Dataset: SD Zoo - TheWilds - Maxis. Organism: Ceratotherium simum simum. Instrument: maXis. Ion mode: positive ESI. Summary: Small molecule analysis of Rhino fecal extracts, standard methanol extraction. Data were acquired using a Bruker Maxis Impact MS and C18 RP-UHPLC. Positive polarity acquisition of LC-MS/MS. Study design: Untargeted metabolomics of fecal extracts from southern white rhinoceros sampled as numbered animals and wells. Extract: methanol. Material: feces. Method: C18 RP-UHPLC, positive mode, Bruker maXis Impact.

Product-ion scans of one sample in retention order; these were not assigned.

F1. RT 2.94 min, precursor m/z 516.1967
[514.278, 6]; [498.275, 6]; [496.266, 6]; [435.104, 7]; [396.116, 6]; [340.098, 5]; [339.100, 17]; [314.123, 33]; [313.120, 100]; [295.108, 6]; [279.058, 5]; [267.116, 15]; [224.098, 5]; [166.051, 7]; [151.037, 7]; [148.078, 5]; [133.068, 5]; [84.086, 6].

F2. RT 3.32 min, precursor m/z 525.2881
[525.287, 100]; [523.260, 3]; [509.276, 10]; [507.261, 6]; [505.248, 3]; [491.269, 4]; [319.145, 9]; [317.127, 16]; [301.136, 6]; [300.124, 4]; [299.118, 11]; [295.156, 3]; [285.133, 6]; [283.152, 6]; [283.121, 16]; [281.136, 13]; [281.100, 7]; [279.120, 5].

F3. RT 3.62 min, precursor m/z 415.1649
[415.163, 4]; [413.248, 6]; [413.216, 4]; [387.071, 3]; [281.085, 4]; [264.080, 6]; [263.081, 70]; [246.073, 10]; [245.070, 100]; [228.064, 6]; [227.060, 56]; [210.050, 3]; [209.084, 2]; [209.049, 14]; [189.045, 6]; [182.116, 3]; [171.033, 2]; [153.020, 2].

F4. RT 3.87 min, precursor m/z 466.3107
[466.316, 100]; [450.089, 12]; [449.086, 64]; [448.297, 5]; [420.286, 9]; [407.074, 7]; [402.270, 4]; [389.067, 11]; [363.071, 4]; [362.074, 8]; [361.073, 33]; [324.058, 7]; [323.057, 37]; [311.060, 5]; [156.077, 14]; [153.019, 6]; [137.061, 4]; [110.071, 17].

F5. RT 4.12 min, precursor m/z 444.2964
[442.255, 7]; [426.285, 22]; [403.078, 10]; [314.193, 7]; [302.197, 10]; [284.186, 8]; [258.168, 47]; [240.160, 6]; [223.137, 7]; [213.168, 9]; [173.137, 7]; [161.099, 7]; [160.098, 100]; [142.088, 27]; [137.094, 6]; [136.064, 25]; [101.060, 8]; [100.077, 8].

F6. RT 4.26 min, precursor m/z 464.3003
[464.301, 100]; [462.288, 5]; [444.247, 3]; [302.043, 6]; [292.192, 3]; [273.039, 4]; [217.121, 3]; [206.121, 3]; [201.092, 3]; [179.070, 3]; [178.089, 5]; [169.106, 3]; [152.059, 7]; [150.090, 3]; [137.060, 3]; [136.063, 10]; [131.002, 3]; [110.071, 2].

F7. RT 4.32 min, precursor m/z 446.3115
[402.284, 4]; [332.207, 14]; [300.215, 4]; [260.187, 8]; [227.147, 5]; [179.074, 7]; [161.100, 7]; [160.098, 100]; [147.121, 5]; [145.104, 6]; [144.103, 4]; [143.087, 9]; [142.086, 45]; [136.062, 31]; [133.066, 5]; [125.097, 4]; [119.087, 6]; [101.059, 8].

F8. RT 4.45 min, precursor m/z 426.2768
[426.275, 49]; [319.034, 4]; [302.192, 12]; [301.191, 100]; [300.184, 8]; [285.158, 4]; [272.155, 11]; [241.172, 3]; [237.111, 5]; [193.083, 3]; [161.098, 4]; [158.120, 4]; [146.031, 3]; [144.104, 4]; [126.093, 8]; [123.040, 4]; [122.096, 15]; [105.071, 3].

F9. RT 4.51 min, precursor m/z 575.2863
[573.305, 8]; [435.217, 23]; [434.209, 32]; [420.192, 8]; [392.197, 8]; [299.106, 7]; [290.153, 13]; [289.155, 48]; [288.143, 10]; [287.139, 100]; [268.150, 8]; [197.086, 11]; [195.138, 11]; [165.128, 7]; [148.076, 48]; [141.072, 9]; [140.071, 68]; [137.056, 10].

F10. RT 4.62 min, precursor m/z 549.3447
[549.346, 34]; [547.347, 3]; [547.286, 2]; [426.271, 7]; [425.265, 21]; [424.261, 16]; [302.189, 2]; [301.188, 20]; [300.183, 100]; [299.175, 56]; [285.160, 3]; [261.112, 3].

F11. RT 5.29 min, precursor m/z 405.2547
[405.257, 25]; [390.229, 10]; [375.212, 8]; [350.197, 22]; [349.191, 100]; [347.180, 10]; [334.171, 15]; [333.163, 12]; [332.166, 23]; [319.146, 30]; [308.167, 14]; [218.153, 7]; [188.095, 24]; [187.107, 6]; [178.123, 12]; [173.084, 9]; [145.105, 6]; [139.009, 8].

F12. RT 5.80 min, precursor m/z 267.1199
[253.097, 8]; [252.090, 100]; [251.079, 11]; [236.091, 8]; [235.088, 38]; [234.077, 10]; [226.082, 5]; [225.081, 8]; [224.068, 11]; [209.080, 6]; [177.068, 5]; [149.099, 5]; [149.022, 8]; [131.003, 6]; [123.045, 4]; [119.090, 6]; [95.087, 5]; [91.055, 5].

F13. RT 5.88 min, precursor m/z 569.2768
[569.278, 100]; [567.256, 8]; [488.264, 4]; [327.140, 16]; [325.165, 4]; [277.140, 6]; [257.166, 7]; [253.142, 6]; [251.125, 6]; [245.166, 6]; [209.081, 9]; [197.080, 5]; [183.104, 6]; [181.085, 6]; [179.109, 6]; [157.018, 5]; [137.057, 5]; [123.043, 5].

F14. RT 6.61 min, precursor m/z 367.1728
[367.171, 4]; [365.270, 100]; [365.140, 14]; [347.258, 24]; [309.134, 5]; [295.151, 5]; [251.131, 5]; [237.110, 7]; [225.076, 4]; [209.079, 5]; [179.067, 12]; [165.092, 5]; [152.087, 5]; [151.112, 4]; [137.056, 5]; [119.088, 4]; [109.103, 7]; [109.068, 4].

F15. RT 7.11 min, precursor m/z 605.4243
[605.424, 100]; [546.377, 3]; [373.235, 3]; [345.237, 3]; [319.154, 3]; [311.150, 4]; [271.116, 3]; [255.122, 4]; [237.112, 4]; [221.117, 3]; [197.078, 4]; [123.044, 4].

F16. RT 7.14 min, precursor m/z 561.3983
[561.400, 100]; [559.334, 5]; [558.352, 4]; [519.288, 4]; [443.356, 4]; [385.184, 4]; [355.192, 6]; [343.221, 4]; [283.116, 7]; [265.106, 4]; [255.120, 6]; [209.079, 6]; [181.082, 5]; [179.071, 7]; [147.009, 5]; [125.061, 4]; [123.043, 4].

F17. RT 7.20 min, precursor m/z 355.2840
[355.282, 100]; [353.193, 7]; [295.111, 5]; [237.113, 6]; [209.077, 6]; [191.109, 5]; [171.121, 6]; [157.016, 9]; [153.053, 7]; [135.116, 5]; [121.102, 6].

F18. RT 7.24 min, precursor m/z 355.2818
[355.284, 100]; [353.182, 7]; [223.091, 7]; [181.081, 6]; [157.019, 6]; [123.080, 6]; [121.068, 6]; [107.087, 10]; [95.087, 8].

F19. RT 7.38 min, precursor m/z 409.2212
[409.223, 41]; [343.222, 27]; [295.148, 24]; [237.141, 25]; [237.109, 53]; [217.158, 100]; [204.148, 39]; [203.145, 84]; [195.098, 30]; [193.081, 23]; [189.160, 26]; [179.068, 68]; [163.150, 33]; [161.095, 25]; [151.075, 32]; [147.118, 52]; [123.040, 35]; [95.086, 34].

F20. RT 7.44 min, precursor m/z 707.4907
[707.491, 100]; [705.376, 2]; [367.170, 2]; [365.138, 3]; [329.155, 4]; [283.116, 2]; [255.120, 2]; [195.099, 3]; [193.089, 2]; [137.054, 3].

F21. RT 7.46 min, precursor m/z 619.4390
[619.439, 100]; [602.012, 3]; [558.017, 22]; [541.002, 5]; [540.008, 62]; [477.991, 27]; [475.993, 17]; [457.993, 4]; [455.991, 13]; [415.972, 12]; [413.979, 11]; [393.972, 9]; [351.957, 5]; [331.955, 10]; [291.945, 3]; [290.927, 4]; [287.949, 4]; [123.044, 4].

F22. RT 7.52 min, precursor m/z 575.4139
[575.413, 100]; [573.292, 4]; [269.133, 5]; [267.121, 5]; [239.125, 4]; [237.108, 10]; [235.132, 6]; [197.082, 5]; [181.082, 5]; [179.067, 6]; [165.092, 4]; [139.072, 4]; [123.081, 6]; [123.044, 6].

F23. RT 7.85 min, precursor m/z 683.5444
[421.219, 5]; [411.208, 8]; [367.168, 6]; [354.269, 17]; [353.267, 100]; [353.162, 5]; [337.172, 5]; [323.147, 9]; [293.135, 5]; [255.116, 5]; [239.083, 5]; [237.114, 10]; [205.078, 5]; [195.103, 6]; [181.079, 5]; [137.057, 6]; [123.042, 11]; [121.065, 7].

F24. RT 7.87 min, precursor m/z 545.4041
[545.404, 100]; [543.372, 6]; [353.201, 5]; [283.104, 4]; [253.141, 5]; [237.112, 6]; [209.081, 16]; [197.077, 7]; [181.085, 5]; [125.064, 4]; [123.042, 4].

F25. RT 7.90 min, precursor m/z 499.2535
[497.361, 27]; [497.232, 23]; [295.152, 39]; [293.172, 30]; [265.106, 20]; [255.117, 28]; [253.103, 25]; [251.125, 71]; [237.109, 100]; [196.070, 19]; [195.100, 45]; [193.085, 30]; [181.084, 78]; [179.105, 37]; [165.057, 27]; [139.081, 19]; [123.042, 94]; [121.061, 34].

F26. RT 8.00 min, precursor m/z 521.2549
[521.256, 100]; [519.258, 1]; [494.265, 2]; [493.259, 3]; [463.234, 2]; [462.243, 4]; [449.271, 4]; [434.249, 2]; [309.171, 1]; [293.134, 2]; [291.126, 1]; [267.124, 1]; [195.099, 1]; [179.070, 2]; [137.057, 1]; [121.102, 1].

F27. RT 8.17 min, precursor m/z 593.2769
[593.276, 100]; [535.274, 2]; [534.260, 9]; [533.259, 20]; [492.249, 1]; [461.231, 2]; [460.221, 3]; [351.185, 1]; [323.144, 1]; [311.152, 1]; [251.124, 1]; [211.093, 1]; [209.081, 1]; [193.085, 1]; [181.087, 1]; [177.090, 2]; [137.057, 1]; [123.042, 2].

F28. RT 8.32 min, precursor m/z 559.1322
[559.132, 100]; [557.398, 5]; [557.296, 8]; [367.212, 5]; [353.193, 4]; [311.148, 8]; [295.155, 6]; [294.138, 5]; [293.134, 5]; [271.114, 7]; [255.118, 5]; [239.126, 6]; [237.109, 5]; [226.949, 4]; [209.079, 6]; [197.079, 13]; [181.084, 7]; [123.042, 10].

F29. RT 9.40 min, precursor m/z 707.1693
[707.168, 100]; [705.382, 3]; [397.194, 3]; [367.203, 3]; [367.178, 3]; [325.170, 3]; [311.148, 4]; [267.120, 4]; [255.120, 6]; [237.111, 4]; [211.097, 4]; [209.080, 3]; [197.083, 4]; [195.100, 5]; [193.085, 3]; [181.086, 6]; [137.059, 7]; [123.044, 4].

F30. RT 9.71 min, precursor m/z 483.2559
[483.257, 41]; [481.272, 29]; [353.192, 35]; [295.154, 52]; [293.136, 25]; [253.141, 22]; [251.127, 40]; [238.113, 19]; [237.110, 100]; [235.130, 29]; [223.097, 19]; [209.117, 24]; [209.079, 29]; [195.100, 56]; [193.085, 27]; [181.083, 45]; [179.070, 37]; [123.041, 65].

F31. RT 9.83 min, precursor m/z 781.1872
[781.187, 100]; [443.234, 4]; [381.185, 9]; [369.189, 5]; [367.173, 6]; [329.156, 5]; [295.151, 5]; [255.121, 5]; [237.111, 11]; [226.952, 4]; [223.096, 4]; [216.924, 4]; [209.079, 8]; [197.079, 8]; [195.099, 4]; [184.893, 4]; [181.086, 4]; [123.042, 7].

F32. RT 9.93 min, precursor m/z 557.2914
[557.291, 24]; [555.277, 24]; [367.213, 23]; [351.180, 26]; [311.146, 25]; [309.134, 24]; [295.152, 46]; [267.122, 25]; [251.127, 41]; [238.116, 23]; [237.111, 69]; [235.133, 26]; [209.080, 30]; [197.078, 51]; [195.099, 29]; [193.083, 32]; [181.085, 72]; [123.042, 100].

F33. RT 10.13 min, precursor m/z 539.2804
[539.283, 30]; [537.265, 34]; [351.176, 26]; [295.153, 54]; [293.138, 23]; [282.278, 30]; [267.122, 21]; [251.127, 39]; [249.112, 20]; [237.110, 100]; [235.132, 27]; [221.117, 23]; [195.099, 43]; [193.085, 37]; [181.084, 43]; [179.069, 29]; [137.057, 29]; [123.042, 56].

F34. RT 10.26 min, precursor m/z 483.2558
[483.255, 40]; [481.243, 26]; [353.192, 20]; [351.179, 22]; [295.152, 62]; [293.137, 26]; [251.126, 28]; [237.109, 100]; [235.129, 27]; [223.096, 25]; [209.079, 25]; [195.098, 38]; [193.085, 26]; [181.084, 56]; [179.069, 58]; [177.088, 17]; [137.058, 27]; [123.043, 65].

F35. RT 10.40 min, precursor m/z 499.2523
[499.257, 21]; [369.189, 25]; [309.168, 29]; [295.154, 40]; [293.176, 19]; [251.126, 38]; [238.115, 19]; [237.110, 100]; [226.951, 22]; [223.094, 24]; [221.116, 20]; [197.080, 27]; [195.100, 38]; [181.084, 68]; [179.069, 21]; [158.964, 20]; [137.057, 37]; [123.042, 91].

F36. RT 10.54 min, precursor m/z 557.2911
[557.296, 37]; [555.306, 36]; [311.147, 38]; [309.168, 29]; [295.151, 65]; [269.135, 29]; [267.120, 28]; [255.119, 34]; [251.126, 30]; [237.110, 100]; [223.093, 30]; [197.079, 36]; [195.098, 46]; [193.083, 34]; [181.084, 73]; [179.067, 31]; [137.060, 43]; [123.042, 95].

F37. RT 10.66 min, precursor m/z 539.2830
[539.282, 38]; [537.257, 30]; [353.195, 27]; [295.153, 53]; [293.138, 33]; [277.139, 26]; [267.121, 34]; [251.124, 48]; [237.112, 100]; [235.131, 26]; [223.092, 25]; [209.079, 24]; [195.100, 45]; [193.084, 26]; [181.084, 53]; [179.070, 25]; [137.058, 29]; [123.042, 85].

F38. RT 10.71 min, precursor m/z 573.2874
[573.289, 29]; [369.186, 23]; [329.156, 25]; [311.147, 38]; [309.171, 22]; [295.151, 42]; [293.136, 28]; [255.122, 29]; [251.124, 31]; [237.112, 71]; [223.097, 23]; [211.095, 23]; [197.079, 48]; [195.100, 58]; [193.083, 21]; [181.085, 44]; [137.058, 32]; [123.043, 100].

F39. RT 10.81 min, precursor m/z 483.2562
[483.259, 34]; [481.274, 24]; [481.243, 32]; [353.193, 20]; [295.153, 60]; [253.141, 19]; [237.110, 100]; [235.132, 21]; [223.094, 23]; [209.081, 21]; [197.078, 21]; [195.100, 51]; [193.083, 31]; [181.084, 46]; [179.069, 35]; [177.091, 20]; [137.057, 19]; [123.043, 56].

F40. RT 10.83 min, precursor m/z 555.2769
[553.298, 31]; [311.149, 33]; [307.152, 26]; [295.151, 65]; [293.138, 24]; [253.106, 25]; [251.124, 45]; [237.111, 100]; [223.095, 35]; [209.079, 33]; [197.080, 26]; [195.101, 43]; [193.085, 32]; [181.085, 51]; [179.068, 28]; [158.965, 30]; [137.059, 47]; [123.043, 68].

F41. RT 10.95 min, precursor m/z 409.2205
[409.222, 56]; [407.241, 18]; [407.201, 22]; [351.178, 61]; [349.164, 23]; [335.187, 16]; [293.137, 18]; [277.144, 17]; [238.114, 22]; [237.110, 100]; [235.096, 19]; [223.095, 38]; [209.079, 20]; [195.101, 37]; [181.085, 20]; [179.068, 93]; [137.058, 17]; [123.043, 45].

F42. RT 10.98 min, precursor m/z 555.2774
[555.281, 24]; [553.297, 38]; [353.192, 26]; [325.160, 26]; [311.145, 42]; [295.151, 90]; [255.121, 28]; [251.128, 52]; [237.109, 94]; [235.130, 36]; [223.095, 27]; [216.924, 28]; [195.101, 48]; [193.085, 59]; [181.085, 59]; [158.966, 41]; [137.057, 51]; [123.042, 100].

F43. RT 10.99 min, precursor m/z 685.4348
[685.435, 100]; [369.189, 1]; [329.158, 1]; [323.145, 1]; [295.155, 2]; [255.118, 1]; [251.124, 1]; [237.112, 2]; [235.134, 1]; [226.951, 1]; [209.079, 1]; [197.079, 1]; [195.101, 1]; [181.083, 2]; [179.068, 1]; [158.966, 1]; [137.058, 1]; [123.042, 2].

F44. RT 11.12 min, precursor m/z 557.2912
[557.290, 36]; [555.315, 28]; [311.148, 57]; [309.169, 29]; [295.152, 72]; [253.141, 38]; [237.109, 100]; [235.129, 26]; [223.094, 47]; [216.923, 29]; [209.079, 26]; [197.077, 35]; [195.099, 47]; [181.084, 91]; [158.966, 63]; [139.074, 25]; [137.059, 49]; [123.042, 76].

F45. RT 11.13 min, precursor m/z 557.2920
[557.291, 47]; [311.149, 48]; [309.171, 37]; [295.152, 85]; [253.140, 42]; [251.128, 44]; [237.111, 96]; [235.131, 45]; [226.950, 40]; [209.080, 39]; [197.080, 41]; [195.100, 76]; [181.084, 89]; [179.067, 41]; [158.965, 61]; [137.059, 34]; [123.043, 100]; [90.979, 35].

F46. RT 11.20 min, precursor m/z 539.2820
[539.280, 27]; [537.296, 17]; [353.195, 18]; [351.177, 24]; [299.307, 24]; [295.153, 53]; [293.137, 28]; [283.285, 23]; [282.280, 100]; [237.111, 62]; [235.132, 29]; [200.953, 20]; [195.099, 30]; [193.085, 21]; [181.085, 29]; [179.069, 18]; [137.059, 21]; [123.042, 50].

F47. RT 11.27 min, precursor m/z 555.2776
[555.284, 31]; [553.295, 39]; [311.145, 35]; [309.167, 32]; [295.151, 48]; [237.111, 87]; [235.134, 34]; [226.954, 30]; [221.118, 29]; [216.922, 30]; [197.079, 33]; [195.099, 45]; [193.084, 35]; [181.084, 45]; [177.090, 27]; [158.966, 29]; [137.058, 44]; [123.043, 100].

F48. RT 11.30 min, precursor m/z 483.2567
[483.254, 38]; [481.268, 35]; [353.196, 18]; [351.180, 23]; [295.150, 57]; [293.137, 21]; [251.126, 33]; [237.110, 100]; [235.129, 28]; [223.095, 20]; [209.079, 20]; [195.099, 38]; [193.084, 31]; [181.084, 49]; [179.068, 36]; [177.089, 28]; [137.058, 25]; [123.042, 67].

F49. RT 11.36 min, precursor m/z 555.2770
[553.271, 37]; [351.179, 32]; [311.148, 39]; [309.167, 34]; [295.151, 69]; [251.126, 36]; [237.109, 94]; [235.131, 35]; [223.095, 31]; [209.077, 43]; [197.079, 39]; [195.100, 70]; [193.085, 41]; [181.084, 68]; [179.069, 41]; [158.965, 46]; [137.058, 59]; [123.042, 100].

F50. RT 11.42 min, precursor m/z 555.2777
[555.283, 31]; [553.300, 31]; [311.148, 41]; [295.152, 46]; [293.138, 32]; [255.122, 27]; [253.108, 27]; [251.126, 42]; [237.110, 100]; [235.131, 31]; [226.954, 35]; [209.078, 32]; [197.080, 32]; [195.102, 60]; [193.083, 33]; [181.085, 74]; [158.965, 33]; [123.042, 68].

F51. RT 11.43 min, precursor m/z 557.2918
[555.301, 33]; [311.147, 31]; [309.167, 32]; [295.152, 67]; [253.141, 28]; [251.125, 48]; [239.127, 35]; [237.110, 100]; [235.130, 29]; [226.950, 40]; [223.094, 43]; [197.077, 51]; [195.102, 50]; [181.085, 79]; [179.068, 32]; [158.965, 38]; [137.058, 44]; [123.043, 83].

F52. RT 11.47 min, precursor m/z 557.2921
[557.291, 25]; [555.314, 32]; [555.277, 43]; [311.147, 39]; [295.153, 69]; [267.119, 26]; [251.121, 27]; [237.111, 96]; [226.953, 49]; [209.079, 26]; [197.080, 40]; [195.100, 71]; [193.087, 43]; [181.084, 75]; [179.069, 39]; [158.965, 34]; [137.058, 28]; [123.043, 100].

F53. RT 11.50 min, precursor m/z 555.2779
[555.278, 35]; [351.174, 29]; [311.148, 40]; [295.152, 46]; [267.121, 32]; [251.128, 43]; [237.110, 82]; [235.134, 33]; [226.952, 33]; [223.097, 30]; [209.079, 31]; [197.080, 49]; [195.100, 58]; [181.084, 61]; [179.068, 32]; [158.966, 29]; [137.057, 33]; [123.043, 100].

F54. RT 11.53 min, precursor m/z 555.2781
[553.299, 38]; [367.210, 23]; [311.149, 37]; [309.169, 26]; [307.150, 30]; [295.152, 50]; [255.124, 24]; [251.126, 39]; [237.111, 100]; [223.095, 29]; [209.080, 29]; [197.080, 25]; [195.101, 34]; [193.085, 49]; [181.083, 65]; [158.964, 33]; [137.058, 43]; [123.043, 83].

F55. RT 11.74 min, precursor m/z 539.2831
[539.279, 27]; [537.262, 36]; [353.195, 26]; [307.152, 24]; [295.149, 62]; [293.139, 32]; [282.282, 41]; [251.125, 54]; [237.111, 100]; [235.133, 28]; [223.096, 28]; [209.079, 32]; [195.100, 53]; [193.083, 24]; [181.084, 46]; [179.070, 30]; [137.058, 27]; [123.042, 60].

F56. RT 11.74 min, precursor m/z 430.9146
[429.300, 9]; [429.214, 10]; [375.254, 9]; [375.212, 11]; [365.194, 13]; [303.197, 9]; [295.110, 9]; [237.109, 15]; [226.952, 49]; [223.095, 15]; [221.115, 9]; [209.078, 24]; [195.098, 12]; [193.086, 10]; [181.084, 16]; [158.965, 100]; [123.042, 28]; [90.978, 69].

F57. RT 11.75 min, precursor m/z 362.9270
[361.264, 16]; [361.242, 15]; [361.152, 14]; [307.152, 16]; [305.210, 14]; [295.153, 12]; [295.112, 15]; [277.176, 12]; [277.138, 12]; [247.094, 12]; [237.110, 30]; [226.952, 18]; [223.095, 13]; [195.098, 18]; [193.079, 21]; [179.071, 30]; [158.965, 44]; [90.978, 100].

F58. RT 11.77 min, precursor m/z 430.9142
[429.316, 24]; [429.251, 9]; [295.154, 9]; [295.112, 18]; [267.124, 9]; [237.113, 14]; [226.953, 53]; [223.094, 18]; [211.094, 9]; [209.080, 14]; [197.079, 9]; [181.085, 13]; [161.020, 8]; [158.964, 100]; [156.988, 18]; [137.062, 17]; [123.043, 39]; [90.978, 67].

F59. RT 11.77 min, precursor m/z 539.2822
[539.279, 34]; [537.262, 41]; [353.192, 40]; [295.153, 76]; [293.137, 34]; [282.279, 42]; [267.124, 30]; [251.127, 46]; [237.111, 100]; [235.130, 34]; [223.094, 37]; [209.079, 30]; [195.101, 51]; [193.085, 30]; [181.085, 55]; [179.070, 33]; [123.043, 74]; [121.065, 29].

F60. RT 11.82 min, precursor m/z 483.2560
[483.255, 23]; [481.273, 17]; [295.149, 48]; [277.145, 18]; [251.126, 30]; [239.090, 19]; [237.110, 100]; [235.129, 26]; [223.096, 18]; [209.080, 26]; [197.079, 23]; [195.098, 44]; [193.085, 28]; [181.085, 32]; [179.069, 39]; [177.090, 20]; [137.059, 21]; [123.043, 64].
